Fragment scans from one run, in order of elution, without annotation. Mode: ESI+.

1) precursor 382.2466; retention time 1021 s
(215.1287, 100); (335.9981, 82); (347.2068, 38); (242.0982, 26); (259.1498, 22); (303.1777, 7); (195.1010, 7); (71.0493, 3)

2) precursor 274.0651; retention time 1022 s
(162.0383, 100); (242.0524, 89); (243.0541, 58); (211.0201, 54); (226.0520, 37); (244.0105, 23); (260.0463, 13); (244.0557, 12); (168.0700, 12); (209.0615, 10); (145.9626, 9); (248.7260, 5); (258.0290, 5)

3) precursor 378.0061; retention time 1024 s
(331.9923, 100); (313.9963, 73); (270.9968, 30); (286.9805, 27); (209.1153, 27); (334.2450, 17); (298.9590, 10)

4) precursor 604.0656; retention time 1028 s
(313.9928, 100); (270.9623, 26); (342.0030, 11); (317.0038, 9); (256.9807, 9); (244.9400, 7); (293.9851, 7); (440.0187, 7); (111.0428, 7); (298.9936, 7); (285.9872, 6); (193.0856, 6); (254.9896, 6); (514.0237, 6); (503.0234, 5); (465.5123, 5); (286.9590, 5); (517.0449, 4); (227.9868, 4); (512.9847, 3); (456.3802, 3); (434.0464, 2); (342.8442, 2); (547.0703, 2); (499.0466, 1)

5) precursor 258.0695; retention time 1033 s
(210.0690, 100); (243.0385, 87); (173.0326, 72); (107.0553, 63); (250.1153, 60); (216.0448, 53); (198.0550, 47); (196.0569, 46); (231.0673, 20)

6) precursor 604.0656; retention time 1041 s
(314.0026, 100); (341.9979, 76); (270.9619, 36); (330.0070, 25); (271.9706, 22); (547.0682, 18); (312.9564, 18); (286.9872, 15); (517.0460, 14); (269.9815, 12); (503.0256, 12); (465.0524, 11); (319.9695, 9); (340.0043, 9); (324.9790, 8); (544.0182, 7); (457.0185, 7); (282.0008, 7); (316.9954, 6); (350.0044, 6); (499.0111, 6); (315.0049, 6); (469.0387, 6); (242.9678, 5); (298.9882, 5); (223.0045, 5); (488.9956, 5); (253.9512, 5)

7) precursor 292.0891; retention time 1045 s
(246.0521, 100); (260.0545, 50); (245.0577, 48); (231.0390, 37); (213.0826, 20); (201.0607, 20); (228.0762, 14); (230.9267, 14); (239.2106, 11); (242.0351, 9); (101.0278, 6); (168.9143, 5); (277.0528, 5); (212.0698, 4); (278.3226, 4); (215.0324, 3)

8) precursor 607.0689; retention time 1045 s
(331.9965, 100); (549.0519, 73); (316.0099, 56); (341.9966, 54); (73.0281, 31); (520.0076, 29); (158.9724, 29); (270.9727, 28); (177.1244, 18); (313.9997, 16); (527.0393, 15); (319.0090, 15); (317.0163, 13); (291.9909, 12); (483.0388, 10); (189.0788, 10); (343.0019, 9); (497.4851, 7); (281.9996, 6); (328.9645, 5); (269.0381, 5)

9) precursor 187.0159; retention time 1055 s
(69.0695, 100); (123.0768, 55); (171.0507, 51); (97.0223, 26); (69.0983, 24)

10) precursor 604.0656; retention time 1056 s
(314.0042, 100); (341.9974, 49); (239.9905, 21); (547.0434, 19); (503.0388, 14); (314.9872, 13); (299.9640, 13); (258.0245, 12); (255.9850, 11); (330.0020, 11); (271.9721, 10); (457.1384, 10); (314.0790, 9); (346.9851, 7); (531.0177, 6); (298.9489, 6); (532.0574, 6); (518.0913, 6); (241.9995, 5); (369.1301, 4); (363.9780, 4); (242.9604, 4); (319.9699, 3); (471.0494, 3); (404.0505, 3); (314.2422, 3); (312.0138, 3); (315.1958, 3)

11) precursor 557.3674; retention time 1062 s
(86.0951, 100); (185.1280, 36); (199.1809, 21); (157.1289, 17); (298.2063, 13); (155.0981, 8); (383.2960, 7); (257.2671, 5); (158.1247, 4); (368.7702, 3); (85.9834, 3); (227.1803, 2); (253.1737, 2); (324.2012, 2); (346.9566, 1)

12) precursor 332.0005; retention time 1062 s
(313.9848, 100); (230.0126, 37); (266.9852, 35); (271.9439, 31); (316.7146, 25); (271.9838, 25); (298.9638, 16); (313.3126, 11); (243.9695, 9); (286.9734, 8); (317.0765, 6); (212.0157, 6); (267.0388, 5)

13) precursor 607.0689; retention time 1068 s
(313.9885, 100); (331.9838, 91); (258.0646, 53); (298.9685, 39); (244.0120, 38); (285.0093, 35); (315.9340, 32); (521.0412, 30); (535.0660, 27); (316.9954, 26); (315.0052, 20); (289.9949, 19); (541.7571, 18); (476.0496, 17); (387.1933, 16); (302.0137, 16); (320.0119, 12); (273.1421, 11); (514.0173, 10); (321.2659, 10); (472.0853, 9); (499.1086, 8); (242.0492, 8); (570.7266, 7); (273.1704, 6); (162.8909, 6); (449.0107, 5)

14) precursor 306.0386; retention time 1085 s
(276.0792, 100); (244.0505, 56); (278.0788, 47); (299.9720, 40); (273.9581, 31); (245.9560, 28); (216.0353, 24); (277.0893, 23); (215.0496, 23); (246.0524, 21); (258.0714, 18); (256.9954, 15); (301.9564, 14); (157.0725, 13); (226.0586, 12); (245.0560, 12); (226.0946, 11); (233.1254, 10); (251.9874, 10); (259.0862, 10); (246.9510, 9); (203.0292, 9); (202.0753, 9); (303.9612, 8); (257.9728, 8); (279.0800, 7); (142.0517, 7); (209.0497, 7)

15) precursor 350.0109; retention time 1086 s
(313.9922, 100); (331.9976, 90); (314.2121, 38); (243.9677, 24); (256.9821, 21); (333.7975, 18); (333.9919, 17); (221.0423, 13); (265.9899, 10); (91.0540, 9); (323.9962, 8); (317.2504, 6); (86.1001, 6); (224.9779, 6); (91.0745, 4)

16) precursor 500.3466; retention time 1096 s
(86.0983, 100); (185.1322, 26); (157.1380, 17); (225.1895, 14); (298.2144, 10); (87.0463, 9); (199.1774, 6); (298.2512, 4); (253.1823, 3); (185.7910, 3)

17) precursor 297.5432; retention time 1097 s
(245.0708, 100); (263.0829, 83); (57.0732, 65); (230.0453, 61); (139.0738, 33); (290.0009, 32); (284.9445, 31); (224.9975, 29); (244.0528, 25); (276.0814, 24); (158.0518, 23); (243.9586, 23); (97.0654, 23); (256.0121, 18); (245.8277, 17); (159.0154, 16)

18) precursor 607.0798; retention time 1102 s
(298.9649, 100); (332.0137, 36); (140.0660, 35); (271.9547, 28); (301.9934, 22); (317.9992, 22); (517.0217, 21); (192.1353, 19); (332.9434, 12); (317.0194, 10); (320.0110, 9); (246.0165, 6)

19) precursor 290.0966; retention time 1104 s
(244.0557, 100); (290.0995, 79); (190.0244, 18); (258.0751, 13); (176.9811, 8)

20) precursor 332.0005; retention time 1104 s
(298.9668, 100); (83.0851, 37); (251.9623, 32); (183.9758, 22); (177.9869, 22); (313.9999, 22); (271.9901, 15); (245.2800, 15); (256.9962, 10); (315.7406, 10); (227.0096, 8)

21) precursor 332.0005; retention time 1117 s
(313.9880, 100); (298.9586, 71); (123.1144, 64); (210.9597, 56); (244.0288, 44); (282.9908, 21); (228.0256, 20); (271.9537, 19); (246.1109, 14); (189.9652, 12); (151.0430, 8)

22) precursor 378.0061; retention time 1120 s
(332.0037, 100); (313.9853, 57); (316.9710, 52); (298.9683, 34); (225.9893, 28); (242.0075, 22); (279.1101, 13); (271.9559, 13); (147.1159, 11); (300.1902, 10); (224.9784, 10); (333.3792, 7); (315.2735, 7); (186.1354, 6); (317.6790, 5); (283.9554, 5); (270.9692, 4); (316.1635, 4); (332.1776, 4); (332.7811, 2)

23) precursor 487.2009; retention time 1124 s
(293.1144, 100); (198.0303, 86); (86.0974, 64); (253.0770, 56); (208.0477, 52); (99.0399, 43); (485.2481, 42); (325.0717, 39); (313.0368, 30); (197.0224, 23); (270.0490, 20); (125.9317, 14); (468.3561, 10); (235.0371, 9); (222.0899, 8); (167.0246, 5)

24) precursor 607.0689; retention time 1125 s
(320.0133, 100); (332.0043, 97); (313.9878, 64); (559.9728, 61); (228.0731, 55); (258.0649, 45); (302.0045, 38); (319.0010, 36); (244.0419, 34); (298.9716, 29); (317.0137, 22); (504.9673, 19); (223.1071, 18); (306.2130, 17); (285.9610, 17); (399.9982, 15); (255.0906, 14); (533.2631, 14); (315.7104, 13); (201.0506, 13); (158.9633, 11); (224.9972, 10); (460.8430, 9); (414.4122, 7); (585.6414, 6)

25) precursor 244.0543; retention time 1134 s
(244.0544, 100); (229.0255, 28); (201.0406, 13); (226.1722, 11); (57.0026, 2); (83.0852, 2); (230.2366, 2); (229.1213, 1); (230.1147, 1)

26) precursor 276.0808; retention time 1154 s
(276.0841, 100); (244.0503, 85); (258.0660, 26); (210.0629, 13); (132.0367, 11); (130.0499, 11); (200.0319, 8); (216.0359, 8); (242.0391, 6); (229.0336, 6); (181.0602, 5); (215.0522, 5); (199.0783, 5); (104.0497, 5); (202.0711, 3); (243.0509, 3); (245.0628, 2); (186.0618, 2); (229.1739, 2); (226.0420, 2)

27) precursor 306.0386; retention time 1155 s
(244.0543, 100); (276.0784, 96); (277.0794, 72); (258.0637, 42); (245.0553, 30); (230.0964, 24); (59.9279, 23); (278.0770, 20); (300.9668, 18); (247.0497, 17); (260.0603, 16); (301.9619, 15); (259.0621, 14); (219.9525, 14); (272.9526, 13); (210.0641, 12); (170.0795, 12); (163.9716, 12); (279.0886, 11); (242.9808, 11); (216.0287, 11); (251.1731, 11); (187.0894, 10); (274.9749, 9); (203.0009, 9); (213.0821, 8); (184.1303, 8); (153.0491, 8)

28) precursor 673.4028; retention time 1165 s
(215.1267, 100); (55.0553, 38); (73.0682, 33); (423.9413, 18); (241.1332, 16); (97.0978, 14); (241.1648, 11); (137.1244, 10); (381.9355, 9); (125.0970, 5)

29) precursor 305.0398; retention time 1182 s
(276.0807, 100); (244.0528, 89); (300.9658, 46); (298.9667, 25); (200.0824, 22); (277.0832, 22); (287.9557, 19); (258.0650, 18); (285.9643, 14); (288.9669, 14); (289.9587, 13); (218.0468, 10); (93.0708, 9); (245.0504, 8); (231.0643, 8); (281.0223, 8); (278.0730, 8); (259.0600, 7); (296.9553, 7); (211.0278, 7); (105.0679, 7); (201.9925, 6); (236.9856, 6); (243.0475, 5); (246.0615, 4); (137.0084, 4); (244.9929, 3); (202.1021, 3)

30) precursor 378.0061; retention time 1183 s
(313.9975, 100); (331.9995, 68); (298.9641, 34); (281.9592, 23); (255.0060, 18); (271.9566, 15); (271.9966, 13); (147.1151, 11); (332.8455, 8); (314.9759, 7); (253.9785, 6); (80.0722, 6); (303.3517, 5); (332.2811, 5); (216.1484, 4); (332.1325, 3); (268.0029, 3)

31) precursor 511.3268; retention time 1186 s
(267.1572, 100); (330.1485, 15); (135.0665, 12); (201.1120, 5); (414.1580, 3); (219.8014, 2)

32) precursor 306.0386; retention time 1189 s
(244.0575, 100); (276.0814, 99); (212.0861, 56); (300.9619, 56); (278.0765, 50); (245.0529, 24); (277.0796, 22); (212.9779, 20); (216.9986, 15); (254.9847, 15); (260.0438, 13); (301.9629, 12); (123.1110, 12); (263.9720, 12); (242.0180, 12); (211.0611, 11); (260.1071, 11); (302.9446, 10); (261.9326, 10); (243.9820, 9); (210.0601, 9); (277.9953, 9); (216.0645, 8); (245.9536, 8); (258.0652, 7); (288.9525, 6); (259.0770, 6); (272.9572, 6)

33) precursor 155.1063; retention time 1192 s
(155.1097, 100); (67.0560, 80); (109.1044, 23); (72.9350, 14); (99.0473, 6)

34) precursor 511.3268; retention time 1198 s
(266.1746, 100); (267.1554, 79); (89.0438, 23); (229.1436, 10); (427.2659, 9); (268.2659, 4); (268.0141, 3)

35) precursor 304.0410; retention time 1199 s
(276.0829, 100); (244.0541, 81); (187.0351, 25); (243.0385, 19); (281.0023, 14); (210.0636, 14); (285.9925, 13); (216.0340, 12); (298.9678, 12); (269.0134, 11); (135.9688, 10); (259.9850, 9); (296.9574, 9); (297.9703, 9); (196.9388, 8); (277.0806, 8); (258.9794, 7); (212.9956, 7); (255.0014, 6); (299.7509, 5); (258.0575, 5); (273.9658, 4); (224.9957, 3); (267.8000, 3); (172.0643, 3)

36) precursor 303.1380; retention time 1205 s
(57.0702, 100); (276.0767, 37); (281.0124, 24); (149.0912, 18); (298.9741, 18); (216.0378, 12); (183.9657, 10); (265.9767, 3); (244.0438, 3)

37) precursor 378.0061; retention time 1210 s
(331.9995, 100); (313.9923, 99); (169.1233, 33); (242.0144, 26); (270.9641, 21); (131.0368, 5); (334.1176, 5); (298.9650, 5); (319.2637, 4)

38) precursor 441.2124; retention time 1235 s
(136.9291, 100); (416.4980, 98); (147.1111, 51)

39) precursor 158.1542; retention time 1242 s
(158.1561, 100); (102.0899, 73); (57.0720, 29); (95.9683, 13); (77.0429, 12); (75.0221, 10); (75.0461, 4); (113.9639, 4); (56.9117, 4)

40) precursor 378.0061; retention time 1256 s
(332.0043, 100); (313.9876, 69); (298.9627, 17); (300.9848, 10); (283.9272, 7); (315.1500, 6); (332.8363, 5); (136.1111, 5); (78.9355, 5); (259.2090, 3)

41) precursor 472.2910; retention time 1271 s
(216.1296, 100); (258.1696, 74); (99.0385, 24); (384.9252, 17); (159.0615, 10); (101.0263, 7); (258.2290, 6); (217.9651, 4)

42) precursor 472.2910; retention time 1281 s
(216.1230, 100); (101.0261, 45); (159.0682, 26); (57.0677, 22); (258.1698, 22); (123.1110, 20); (115.0482, 20); (164.8490, 11); (102.0913, 10); (145.0530, 8); (99.0434, 5); (258.2795, 4)

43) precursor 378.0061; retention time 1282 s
(313.9888, 100); (332.0050, 20); (273.9604, 15); (298.9713, 15); (209.1761, 11); (340.9386, 11); (299.1170, 6); (272.0020, 5); (316.2215, 5); (271.2052, 4); (266.0001, 3); (299.7067, 2)

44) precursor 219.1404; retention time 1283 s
(77.0382, 100); (173.1297, 58); (140.9992, 40); (149.1250, 33); (175.1112, 26); (175.0715, 23); (159.1210, 19); (142.0831, 18); (119.0812, 17); (201.1222, 14); (177.1345, 9); (185.0886, 6); (199.9617, 6); (159.1640, 6); (91.9520, 5)

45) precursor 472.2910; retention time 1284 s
(101.0195, 100); (81.0719, 84); (176.0900, 82); (102.0909, 73); (258.1676, 70); (115.0344, 63); (159.0703, 49); (216.1237, 45); (123.1157, 32); (87.0379, 28); (217.0471, 24); (242.1532, 17); (99.0376, 9); (258.9077, 7); (124.1239, 7); (285.1817, 5); (216.8089, 4)

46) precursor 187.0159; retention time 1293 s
(136.4813, 100); (143.4923, 38); (86.9530, 9); (136.5988, 5)

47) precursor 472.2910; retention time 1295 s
(258.1759, 100); (81.0700, 90); (216.1214, 76); (123.1164, 65); (102.0909, 48); (84.0761, 35); (169.0811, 29); (176.0934, 21); (159.0610, 20); (301.0969, 17); (373.0274, 17); (101.0252, 15); (231.2573, 10)

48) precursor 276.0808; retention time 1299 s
(244.0574, 100); (231.0603, 36); (243.0403, 14); (210.0579, 14); (244.0025, 10); (261.1483, 10); (186.0706, 9); (200.0235, 6); (212.0833, 6); (229.0351, 4); (160.0188, 4); (258.0634, 3); (223.1767, 3); (216.2347, 2); (242.0314, 2); (211.0735, 1)

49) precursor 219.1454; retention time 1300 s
(173.1357, 100); (159.1125, 39); (141.0059, 26); (123.0452, 9); (142.0761, 5)

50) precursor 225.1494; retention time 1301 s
(225.1479, 100); (158.1072, 22); (81.0705, 14); (155.0752, 11); (111.0732, 8); (209.0223, 6); (91.0499, 6); (151.0724, 5); (158.1494, 4)

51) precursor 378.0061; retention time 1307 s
(331.9991, 100); (313.9811, 75); (130.0466, 42); (246.0841, 23); (271.9571, 23); (284.9677, 18); (331.8229, 9); (297.9581, 8); (243.9482, 8); (159.9652, 7); (332.6783, 5); (314.9871, 4)

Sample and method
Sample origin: Nocardia sp.
Mass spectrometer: 6530A Q-TOF LC/MS
Run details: latitude and longitude as deposited: 26.59 N, 102.03 W; strain: CC227C
Project: Mexican Actinobacterial Isolates
